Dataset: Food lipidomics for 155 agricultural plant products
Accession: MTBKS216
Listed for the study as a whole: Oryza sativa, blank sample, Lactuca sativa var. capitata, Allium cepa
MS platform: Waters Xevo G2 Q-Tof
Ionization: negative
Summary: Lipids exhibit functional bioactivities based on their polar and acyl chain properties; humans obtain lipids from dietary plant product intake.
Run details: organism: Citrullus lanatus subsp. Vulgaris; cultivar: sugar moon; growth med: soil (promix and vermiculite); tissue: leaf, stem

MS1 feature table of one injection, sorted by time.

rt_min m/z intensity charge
9.24 121.0408 2.3e2 -
9.24 146.9685 2.1e2 -
9.25 130.0441 1.9e2 -
9.25 732.4462 2.7e2 -
9.25 144.9207 2.2e2 -
9.25 136.0550 2.1e2 -
9.27 693.4482 5.9e2 -
9.27 123.0577 2.7e2 -
9.27 319.2318 2.2e2 -
9.27 106.0392 2.1e2 -
9.27 324.7090 3.5e2 -
9.27 257.8237 2.8e2 -
9.28 670.4566 2.6e2 -
9.28 322.7143 5.1e2 -
9.29 322.7183 5.1e2 -
9.29 697.4818 2.2e2 -
9.29 137.0362 1.9e2 -
9.30 255.8243 2.9e2 -
9.30 952.5148 2.6e2 -
9.30 199.8040 6.2e2 -
9.30 937.5412 4.6e2 -
9.31 951.5171 3.6e2 -
9.31 694.4576 3.4e2 -
9.31 734.4593 3.3e2 -
9.31 159.9716 2.8e2 -
9.32 976.8304 4.4e2 -
9.32 221.8452 2.6e2 -
9.32 485.2840 2.0e2 -
9.32 139.0067 2.0e2 -
9.32 146.9673 4.0e2 -
9.32 123.0560 2.6e2 -
9.32 121.0412 1.9e2 -
9.33 106.0423 5.0e2 -
9.33 756.4354 2.7e2 -
9.34 159.9774 3.4e2 -
9.35 938.5408 4.4e2 -
9.35 695.4618 3.7e2 1
9.35 187.9412 2.5e2 -
9.35 101.9340 2.7e2 -
9.35 324.7142 2.0e2 -
9.35 142.8823 4.0e2 -
9.35 952.5081 2.6e2 -
9.35 136.0501 2.6e2 -
9.35 134.0357 2.1e2 -
9.36 671.4744 6.8e2 -
9.36 691.4381 5.0e2 -
9.36 124.0511 2.9e2 -
9.36 107.0244 2.3e2 -
9.36 953.5239 2.1e2 -
9.36 620.6623 2.0e2 -
9.37 221.8481 4.1e2 -
9.37 937.5200 2.4e2 -
9.37 671.4672 6.8e2 1
9.37 130.0406 2.6e2 -
9.37 939.5421 2.4e2 -
9.37 732.4529 3.0e2 -
9.38 243.9546 2.4e2 -
9.38 754.4268 2.1e2 -
9.38 148.0534 2.0e2 -
9.38 322.7106 3.1e2 -
9.38 257.8198 2.5e2 -
9.39 620.6517 4.6e2 -
9.39 300.2043 2.8e2 -
9.39 106.0423 2.1e2 -
9.39 199.8055 3.9e2 -
9.40 195.8045 6.5e2 -
9.40 693.4588 6.1e2 -
9.40 937.5532 4.4e2 -
9.40 162.8913 2.0e2 -
9.41 695.4599 4.0e2 -
9.41 697.4845 3.0e2 1
9.42 672.4783 3.4e2 -
9.42 123.0573 2.0e2 -
9.42 951.5301 2.4e2 -
9.42 134.8921 2.2e2 -
9.43 693.4535 6.3e2 -
9.43 124.0536 3.1e2 -
9.43 157.9330 2.3e2 -
9.44 195.8095 5.5e2 -
9.44 221.8442 3.4e2 -
9.45 243.9029 3.0e2 -
9.45 952.5158 2.9e2 -
9.45 694.4515 2.4e2 -
9.45 139.0107 2.5e2 -
9.45 130.0430 2.3e2 -
9.45 756.4439 2.0e2 -
9.45 187.9442 2.0e2 -
9.46 144.8822 4.8e2 -
9.46 127.0516 2.5e2 -
9.46 159.9775 2.4e2 -
9.47 938.5414 5.0e2 -
9.48 219.8429 3.9e2 -
9.48 148.0500 3.2e2 -
9.48 692.4309 2.9e2 -
9.48 669.4521 7.1e2 -
9.48 697.4851 2.4e2 1
9.49 199.8058 4.2e2 -
9.50 107.0232 2.2e2 -
9.50 322.7149 4.8e2 -
9.50 695.4659 3.9e2 1
9.51 134.0330 3.9e2 -
9.51 106.0421 2.3e2 -
9.51 162.8936 1.9e2 -
9.51 106.0382 3.6e2 -
9.52 939.5346 3.4e2 -
9.52 694.4642 2.1e2 -
9.52 320.7150 4.9e2 -
9.52 182.8377 2.1e2 -
9.53 670.4557 4.7e2 -
9.53 130.0448 2.2e2 -
9.53 696.4644 1.9e2 -
9.54 101.9344 3.3e2 -
9.55 120.0579 2.0e2 -
9.55 199.8047 3.2e2 -
9.55 136.0518 2.7e2 -
9.56 693.4446 7.2e2 -
9.56 182.8391 2.6e2 -
9.56 324.7155 2.6e2 -
9.56 938.5403 2.4e2 -
9.57 122.0368 2.1e2 -
9.57 299.2025 6.6e2 -
9.57 148.0504 2.0e2 -
9.57 219.8464 3.4e2 -
9.58 754.4253 2.0e2 -
9.58 127.0523 1.9e2 -
9.58 691.4251 3.4e2 -
9.59 670.4647 3.9e2 -
9.59 161.8951 2.0e2 -
9.59 162.8958 2.6e2 -
9.59 101.9362 1.9e2 -
9.59 430.6213 5.1e2 -
9.59 320.7211 4.9e2 -
9.59 697.4880 2.8e2 -
9.59 159.9760 2.6e2 -
9.59 121.0410 2.4e2 -
9.60 693.4557 5.8e2 1
9.60 199.8074 3.0e2 -
9.60 322.7181 2.6e2 -
9.61 139.0523 1.9e2 -
9.62 134.0385 2.4e2 -
9.62 938.5274 3.3e2 -
9.62 219.8449 5.2e2 -
9.63 107.0245 3.2e2 -
9.63 123.0578 3.0e2 -
9.63 130.0398 6.0e2 -
9.63 691.4374 3.5e2 -
9.63 106.0418 2.0e2 -
9.64 146.9660 5.0e2 -
9.64 695.4566 3.3e2 -
9.64 243.8957 2.6e2 -
9.64 142.8834 2.6e2 -
9.64 137.0282 2.2e2 -
9.64 673.4698 2.1e2 -
9.65 124.0529 4.1e2 -
9.65 144.8816 4.2e2 -
9.65 693.4425 3.8e2 -
9.65 144.8781 7.1e2 -
9.65 121.0410 2.2e2 -
9.66 320.7149 3.3e2 -
9.66 159.9794 4.0e2 -
9.66 145.0488 3.8e2 -
9.66 672.4591 2.2e2 -
9.67 938.5473 3.5e2 -
9.67 255.8257 2.9e2 -
9.67 951.5030 2.8e2 -
9.67 199.8046 3.4e2 -
9.67 732.4543 2.9e2 -
9.67 221.8419 2.4e2 -
9.68 148.0536 2.6e2 -
9.68 187.9386 4.0e2 -
9.69 257.8213 2.3e2 -
9.69 134.0335 2.2e2 -
9.69 136.0502 3.8e2 -
9.70 197.8078 6.7e2 -
9.70 691.4470 3.4e2 -
9.70 951.5246 2.2e2 -
9.70 219.8418 3.2e2 -
9.71 670.4675 3.1e2 -
9.71 144.9263 2.6e2 -
9.71 142.8828 2.3e2 -
9.71 106.0407 1.9e2 -
9.71 320.7196 3.5e2 -
9.72 219.8482 3.9e2 -
9.72 691.4342 3.2e2 -
9.72 754.4416 2.1e2 -
9.72 243.9518 2.0e2 -
9.72 937.5366 4.1e2 -
9.72 324.7171 3.6e2 -
9.72 221.8366 3.0e2 -
9.73 320.7121 4.0e2 -
9.74 1004.8417 4.2e2 -
9.74 119.9446 2.3e2 -
9.75 123.0541 2.1e2 -
9.75 257.8222 1.9e2 -
9.75 695.4652 3.8e2 -
9.75 320.7186 3.0e2 -
9.75 692.4399 2.5e2 -
9.76 672.4813 2.6e2 -
9.76 952.5387 2.1e2 -
9.76 197.8106 6.7e2 -
9.76 146.9661 4.4e2 -
9.76 127.0485 2.3e2 -
9.76 139.0097 2.2e2 -
9.76 162.8426 2.0e2 -
9.77 136.0531 3.0e2 -
9.77 187.9447 2.8e2 -
9.78 226.8987 2.4e2 -
9.79 142.8862 2.8e2 -
9.80 255.8185 2.8e2 -
9.80 195.8118 6.2e2 -
9.80 197.8068 7.0e2 -
9.80 322.7167 3.4e2 -
9.80 952.5093 3.2e2 -
9.80 955.5387 3.0e2 -
9.80 320.7139 2.2e2 -
9.80 255.8254 2.0e2 -
9.80 158.8972 1.9e2 -
9.81 219.8485 4.1e2 -
9.81 937.5285 5.9e2 -
9.81 691.4491 4.4e2 -
9.81 695.4712 4.0e2 -
9.81 756.4554 3.2e2 -
9.82 940.5516 1.9e2 -
9.83 672.4645 3.6e2 -
9.83 938.5568 2.9e2 -
9.83 142.8812 2.9e2 -
9.83 123.0550 2.1e2 -
9.83 127.0510 2.6e2 -
9.83 137.0391 2.2e2 -
9.83 101.9351 2.2e2 -
9.84 937.5462 5.2e2 -
9.84 243.9086 4.4e2 -
9.84 696.4750 2.5e2 1
9.84 694.4609 2.2e2 -
9.85 939.5411 2.1e2 -
9.85 148.0501 3.8e2 -
9.85 732.4493 2.2e2 -
9.87 134.0355 3.9e2 -
9.87 142.8838 2.3e2 -
9.87 106.0395 3.6e2 -
9.87 245.8984 2.1e2 -
9.88 672.4766 3.0e2 -
9.88 221.8428 3.0e2 -
9.88 195.8103 5.6e2 -
9.88 670.4538 3.9e2 -
9.89 219.8437 4.0e2 -
9.89 159.9762 3.5e2 -
9.89 952.4925 2.8e2 -
9.89 101.9356 2.3e2 -
9.89 939.5288 2.2e2 -
9.90 197.8096 6.2e2 -
9.90 121.0424 3.5e2 -
9.91 324.7064 1.9e2 -
9.91 696.4681 1.9e2 -
9.91 257.8188 2.3e2 -
9.91 318.7250 2.0e2 -
9.92 107.0283 2.0e2 -
9.92 938.5385 3.7e2 -
9.92 693.4473 4.6e2 -
9.92 324.7163 3.9e2 -
9.93 691.4300 4.2e2 -
9.93 670.4520 3.5e2 -
9.93 322.7158 4.0e2 -
9.93 255.8175 2.6e2 -
9.93 647.6723 2.5e2 -
9.93 756.4440 2.0e2 -
9.94 139.0097 2.1e2 -
9.94 187.9440 1.9e2 -
9.95 694.4561 2.5e2 -
9.95 257.8182 2.3e2 -
9.95 130.9893 2.1e2 -
9.96 221.8430 2.6e2 -
9.96 119.9461 2.6e2 -
9.96 199.8059 4.6e2 -
9.96 691.4405 3.2e2 -
9.97 144.8779 4.2e2 -
9.97 672.4725 2.6e2 -
9.97 322.7208 2.3e2 -
9.97 954.5286 2.3e2 -
9.97 320.7145 4.5e2 -
9.97 319.2258 2.3e2 -
9.97 162.8403 2.9e2 -
9.97 138.0260 2.2e2 -
9.97 201.9608 2.0e2 -
9.98 146.9640 4.6e2 -
9.98 134.0396 2.7e2 -
9.99 697.4839 3.1e2 -
9.99 150.0687 1.9e2 -
9.99 670.4617 5.4e2 -
9.99 123.0601 4.2e2 -
9.99 754.4118 3.1e2 -
9.99 318.7243 2.5e2 -
9.99 940.5368 2.4e2 -
9.99 182.8376 2.2e2 -
10.00 695.4696 4.6e2 -
10.00 134.0339 3.7e2 -
10.00 159.9762 2.5e2 -
10.01 221.8396 3.0e2 -
10.01 187.9366 1.9e2 -
10.01 694.4406 2.4e2 -
10.01 221.8468 2.3e2 -
10.01 245.8998 1.9e2 -
10.02 937.5326 4.4e2 -
10.02 754.4240 2.8e2 -
10.02 255.8143 2.8e2 -
10.02 134.0385 2.7e2 -
10.02 124.0540 3.3e2 -
10.02 136.0553 3.1e2 -
10.02 134.8954 2.3e2 -
10.03 319.2266 3.0e2 -
10.05 299.2011 6.8e2 -
10.05 123.0575 2.8e2 -
10.06 219.8473 3.2e2 -
10.06 162.8936 1.9e2 -
10.06 144.8837 4.6e2 -
10.07 221.8418 2.8e2 -
10.07 146.9654 4.8e2 -
10.07 672.4718 4.5e2 -
10.07 937.5213 4.4e2 -
10.07 195.8135 4.3e2 -
10.07 670.4553 4.1e2 -
10.07 243.9008 3.4e2 -
10.07 181.9394 2.2e2 -
10.07 134.8963 1.9e2 -
10.08 243.9532 2.3e2 -
10.09 199.8061 3.4e2 -
10.09 125.0370 3.1e2 -
10.09 938.5457 2.5e2 -
10.09 148.0521 3.2e2 -
10.09 142.8809 2.6e2 -
10.09 160.8410 2.1e2 -
10.10 671.4624 7.3e2 -
10.10 756.4485 3.1e2 -
10.10 142.8853 2.8e2 -
10.11 144.8789 4.0e2 -
10.11 199.8038 3.4e2 -
10.12 300.2072 4.1e2 -
10.12 951.5200 2.2e2 1
10.12 121.0395 1.9e2 -
10.13 187.9409 2.5e2 -
10.13 101.9370 2.3e2 -
10.13 697.4864 1.9e2 -
10.14 107.0253 2.0e2 -
10.14 693.4451 5.0e2 -
10.14 157.0472 2.0e2 -
10.14 732.4492 2.0e2 -
10.15 322.7208 4.3e2 -
10.15 485.2845 2.6e2 -
10.15 130.0390 1.9e2 -
10.15 691.4300 2.4e2 -
10.15 255.8156 2.0e2 -
10.16 123.0582 3.0e2 -
10.16 134.0360 2.4e2 -
10.16 695.4692 3.1e2 -
10.17 937.5417 4.7e2 -
10.17 697.4742 2.5e2 -
10.17 694.4714 2.3e2 -
10.17 322.7131 6.2e2 -
10.17 754.4343 2.4e2 -
10.18 197.8099 6.2e2 -
10.18 754.4188 2.2e2 -
10.18 694.4471 3.1e2 -
10.18 127.0536 2.1e2 -
10.19 257.8194 2.2e2 -
10.20 197.8070 6.6e2 -
10.20 144.8822 3.5e2 -
10.20 492.0990 2.1e2 -
10.21 159.9777 3.3e2 -
10.21 672.4641 2.7e2 -
10.21 134.8969 2.5e2 -
10.21 1031.8619 2.0e2 -
10.21 320.7206 3.5e2 -
10.22 123.0575 3.1e2 -
10.22 101.9344 3.5e2 -
10.22 754.4419 3.2e2 -
10.22 951.5056 2.4e2 -
10.23 187.9414 5.2e2 -
10.23 1030.8839 2.7e2 -
10.23 180.8434 7.3e2 -
10.23 732.4463 3.4e2 -
10.23 696.4661 3.2e2 -
10.24 672.4771 2.6e2 -
10.25 134.0395 2.2e2 -
10.26 122.0364 2.6e2 -
10.26 485.2855 2.3e2 -
10.26 261.8944 2.1e2 -
10.27 324.7184 2.6e2 -
10.28 136.0551 4.0e2 -
10.28 159.9745 2.2e2 -
10.28 695.4615 3.8e2 -
10.28 142.8852 2.9e2 -
10.28 107.0257 2.0e2 -
10.29 299.2054 5.4e2 -
10.29 952.5004 2.5e2 -
10.29 696.4706 2.0e2 -
10.30 671.4510 3.2e2 -
10.31 669.4578 6.2e2 -
10.31 691.4403 3.7e2 -
10.31 219.8433 2.6e2 -
10.31 221.8435 2.4e2 -
